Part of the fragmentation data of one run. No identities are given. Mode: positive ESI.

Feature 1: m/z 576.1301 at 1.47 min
416.0822:15 | 415.0765:68 | 397.0662:21 | 272.0369:15 | 254.0333:46 | 236.0233:25 | 228.0557:20 | 218.0082:13 | 210.0420:100 | 105.0320:16

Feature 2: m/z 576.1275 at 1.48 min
416.0802:13 | 415.0820:100 | 397.0748:12 | 254.0336:10 | 228.0584:9 | 218.0114:7 | 210.0426:17 | 192.0322:12 | 174.0187:8 | 105.0317:11

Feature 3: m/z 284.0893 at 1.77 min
270.0750:39 | 244.0935:27 | 218.0414:36 | 192.9921:30 | 192.0312:23 | 160.0220:30 | 152.0376:35 | 130.0488:28 | 109.0668:22 | 91.0529:100

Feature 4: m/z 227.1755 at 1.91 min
227.1765:100 | 213.1496:3 | 198.9476:3 | 177.0045:2 | 168.0501:3 | 150.0633:4 | 141.9341:2 | 120.9223:6

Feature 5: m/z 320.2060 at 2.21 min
320.2054:20 | 318.1802:14 | 290.0635:9 | 220.8768:8 | 202.1163:27 | 201.1131:100 | 176.1008:8 | 152.0356:9 | 130.1014:16 | 83.0830:12

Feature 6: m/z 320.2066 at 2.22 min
303.1030:8 | 298.0376:11 | 257.0049:12 | 210.9882:8 | 202.1146:8 | 201.1116:100 | 201.0655:12 | 181.1157:12 | 139.0788:20 | 83.0842:12

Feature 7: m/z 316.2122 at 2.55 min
316.2112:100 | 314.2062:9 | 302.1154:6 | 257.1417:10 | 193.1457:5 | 189.0116:6 | 159.0264:5 | 149.0568:10 | 92.0873:5 | 86.0965:5

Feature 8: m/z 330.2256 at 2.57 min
330.2254:100 | 328.2154:24 | 254.1380:7 | 253.1373:14 | 187.0741:7 | 167.0989:9 | 157.0519:6 | 155.1033:9 | 109.0986:11 | 85.0272:8

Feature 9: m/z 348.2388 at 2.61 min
348.2371:100 | 346.2216:7 | 312.7126:2 | 230.1470:20 | 229.1440:55 | 215.1305:5 | 139.1081:5 | 95.0846:2

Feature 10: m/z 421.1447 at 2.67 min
421.1490:17 | 343.1026:8 | 335.1941:7 | 245.1147:100 | 216.0993:12 | 208.1059:8 | 205.0805:8 | 194.1190:8 | 91.0475:6 | 81.0309:6

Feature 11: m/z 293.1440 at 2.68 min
293.1461:100 | 263.0788:6 | 245.1342:7 | 197.0780:11 | 172.0382:6 | 169.0566:9 | 154.0710:8 | 149.0196:6 | 131.0819:6 | 84.0538:11

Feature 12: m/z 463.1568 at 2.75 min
463.1532:100 | 289.0587:12 | 288.1487:12 | 287.1266:30 | 285.1097:12 | 189.0557:11 | 168.1008:14 | 163.9764:11 | 137.0637:14 | 115.0584:11

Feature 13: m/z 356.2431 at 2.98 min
356.2418:100 | 310.0332:10 | 279.1666:8 | 213.0797:11 | 153.1245:8 | 137.1283:13 | 135.1100:16 | 108.0886:8 | 85.0278:8 | 79.0528:9

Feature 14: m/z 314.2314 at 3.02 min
314.2358:100 | 312.2176:19 | 255.1520:28 | 253.1408:12 | 189.0457:13 | 153.1284:15 | 149.0576:31 | 144.0957:11 | 87.0780:11 | 85.0265:84

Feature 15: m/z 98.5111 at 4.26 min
97.0036:8 | 96.0077:100 | 87.0043:56

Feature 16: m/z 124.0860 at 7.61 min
124.0849:100 | 115.9632:5

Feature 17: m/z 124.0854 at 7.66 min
124.0837:100 | 107.0608:9 | 84.0446:8

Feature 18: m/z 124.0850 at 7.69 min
124.0861:100 | 88.0018:5 | 84.0610:7

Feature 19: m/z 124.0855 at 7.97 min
124.0851:100 | 108.0686:8 | 107.0575:8 | 84.0523:14 | 83.0598:5

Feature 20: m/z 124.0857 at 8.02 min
124.0851:100 | 107.0565:7

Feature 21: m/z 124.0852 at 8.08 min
124.0862:100 | 121.8635:4 | 107.0583:4 | 83.0438:6

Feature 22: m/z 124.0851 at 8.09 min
124.0862:100 | 124.0353:15 | 124.0071:4 | 123.0905:11 | 123.0379:4

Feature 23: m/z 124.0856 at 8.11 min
124.0866:100 | 107.0583:6 | 105.9626:5 | 84.0382:6

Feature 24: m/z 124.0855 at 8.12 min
124.0861:100 | 124.0384:3 | 123.9613:5 | 123.0912:21 | 123.0660:11

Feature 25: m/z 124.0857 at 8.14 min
124.0854:100 | 107.0603:5 | 83.0579:6

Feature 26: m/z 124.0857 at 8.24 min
124.0846:100 | 84.0445:2 | 83.0729:2 | 83.0589:4

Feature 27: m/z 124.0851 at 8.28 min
124.0849:100 | 83.0594:9 | 82.0650:3

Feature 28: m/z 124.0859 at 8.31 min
124.0848:100 | 83.0566:15

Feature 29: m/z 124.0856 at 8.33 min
124.0848:100 | 107.0585:7

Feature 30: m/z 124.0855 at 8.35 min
124.0852:100 | 83.0575:11

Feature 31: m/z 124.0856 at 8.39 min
124.0849:100 | 122.0766:3 | 106.0616:4 | 83.0582:10

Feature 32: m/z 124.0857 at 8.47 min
124.0857:100 | 107.0577:5 | 105.9547:7 | 83.0583:4

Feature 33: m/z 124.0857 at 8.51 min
124.0852:100 | 107.0586:4

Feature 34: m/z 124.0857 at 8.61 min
124.0846:100 | 107.0640:7 | 83.0583:17

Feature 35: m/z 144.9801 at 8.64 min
144.9820:9 | 124.0513:4 | 123.9645:14 | 121.9653:100 | 85.0395:10

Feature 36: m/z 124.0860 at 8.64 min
124.0856:100 | 124.0478:4 | 123.9647:11 | 123.0908:11 | 123.0743:9

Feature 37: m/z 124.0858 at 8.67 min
124.0850:100 | 84.0422:4 | 83.0574:14

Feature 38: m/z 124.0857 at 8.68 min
124.0863:100 | 83.0565:5

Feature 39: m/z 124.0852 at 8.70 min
124.0856:100 | 106.0484:2 | 83.0589:4

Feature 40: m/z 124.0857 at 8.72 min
124.0853:100 | 107.0591:2 | 83.0579:2 | 82.9401:2 | 80.0490:3

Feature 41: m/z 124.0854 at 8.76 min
124.0859:100 | 97.0613:2 | 84.0559:2

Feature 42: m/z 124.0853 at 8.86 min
124.0860:100 | 109.0404:3 | 107.0575:3 | 85.0388:2 | 84.0804:3 | 83.0579:5

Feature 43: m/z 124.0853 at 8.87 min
124.0853:100 | 84.0524:3

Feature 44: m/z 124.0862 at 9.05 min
124.0865:100 | 83.0702:2

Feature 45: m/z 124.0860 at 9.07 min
124.0862:100 | 83.0589:3

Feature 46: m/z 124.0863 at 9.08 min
124.0856:100 | 83.0580:13

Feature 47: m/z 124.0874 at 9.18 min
124.0878:100 | 83.0591:16

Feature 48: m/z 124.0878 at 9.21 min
124.0877:100 | 107.0619:3

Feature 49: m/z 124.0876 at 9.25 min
124.0881:100 | 83.0546:4

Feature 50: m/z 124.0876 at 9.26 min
124.0865:100 | 108.0801:4

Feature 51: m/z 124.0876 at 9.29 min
124.0877:100 | 83.0600:4

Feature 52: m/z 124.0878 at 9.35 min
124.0870:100 | 107.0618:5 | 84.0438:2

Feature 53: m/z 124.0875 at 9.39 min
124.0886:100 | 107.0618:10 | 100.9496:5 | 83.0603:6

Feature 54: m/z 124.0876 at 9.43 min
124.0869:100 | 84.0466:5 | 83.0604:4 | 82.0665:3

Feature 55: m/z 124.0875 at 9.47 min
124.0860:100 | 84.0640:5 | 82.0646:4

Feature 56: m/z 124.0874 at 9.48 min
124.0869:100 | 83.0588:4

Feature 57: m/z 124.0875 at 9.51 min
124.0876:100 | 83.0602:8

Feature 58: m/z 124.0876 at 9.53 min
124.0881:100 | 83.0585:2

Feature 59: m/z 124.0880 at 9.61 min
124.0874:100 | 83.0616:3

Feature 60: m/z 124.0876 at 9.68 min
124.0871:100 | 83.0608:11

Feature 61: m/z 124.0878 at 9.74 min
124.0867:100 | 83.0592:13

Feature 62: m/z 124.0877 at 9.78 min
124.0879:100 | 124.0371:2 | 123.9713:3 | 123.9480:2 | 123.0928:14

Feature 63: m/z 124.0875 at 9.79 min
124.0874:100 | 124.0391:13 | 123.9639:3 | 123.0920:12

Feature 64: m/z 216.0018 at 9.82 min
216.0050:18 | 174.9935:6 | 173.9908:100 | 87.9773:43 | 80.9479:4

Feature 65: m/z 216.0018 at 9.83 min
200.0930:6 | 191.9990:4 | 175.9872:8 | 174.0570:7 | 173.9906:82 | 150.0074:6 | 131.0256:11 | 87.9773:100

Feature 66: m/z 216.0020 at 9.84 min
216.0022:30 | 200.0824:6 | 174.9957:9 | 173.9895:100 | 173.8904:6 | 87.9760:30

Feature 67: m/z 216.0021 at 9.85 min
216.0016:33 | 214.2501:7 | 203.1094:6 | 198.1530:7 | 192.0038:6 | 173.9928:100 | 172.1543:6 | 134.0717:6 | 88.9797:7 | 87.9776:29

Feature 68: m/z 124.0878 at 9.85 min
124.0875:100 | 83.0623:3

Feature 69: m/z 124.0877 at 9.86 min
124.0881:100 | 97.0708:3 | 83.0670:2

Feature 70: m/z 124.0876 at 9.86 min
124.0876:100 | 107.0634:2 | 84.0594:3

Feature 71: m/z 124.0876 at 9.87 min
124.0877:100 | 107.0602:2

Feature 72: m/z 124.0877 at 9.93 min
124.0876:100 | 107.0612:4 | 97.0780:3 | 83.0640:4

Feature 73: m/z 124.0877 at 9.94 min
124.0877:100 | 83.0601:9

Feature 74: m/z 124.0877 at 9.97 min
124.0884:100 | 107.0586:2 | 83.0607:11 | 80.0488:2

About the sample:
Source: Homo sapiens
Mass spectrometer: maXis
Material: feces
Method: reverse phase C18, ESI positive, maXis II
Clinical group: healthy
Extract: methanol-water (1:1)
Title: twin study
Tags: fecal, NAFLD, twins
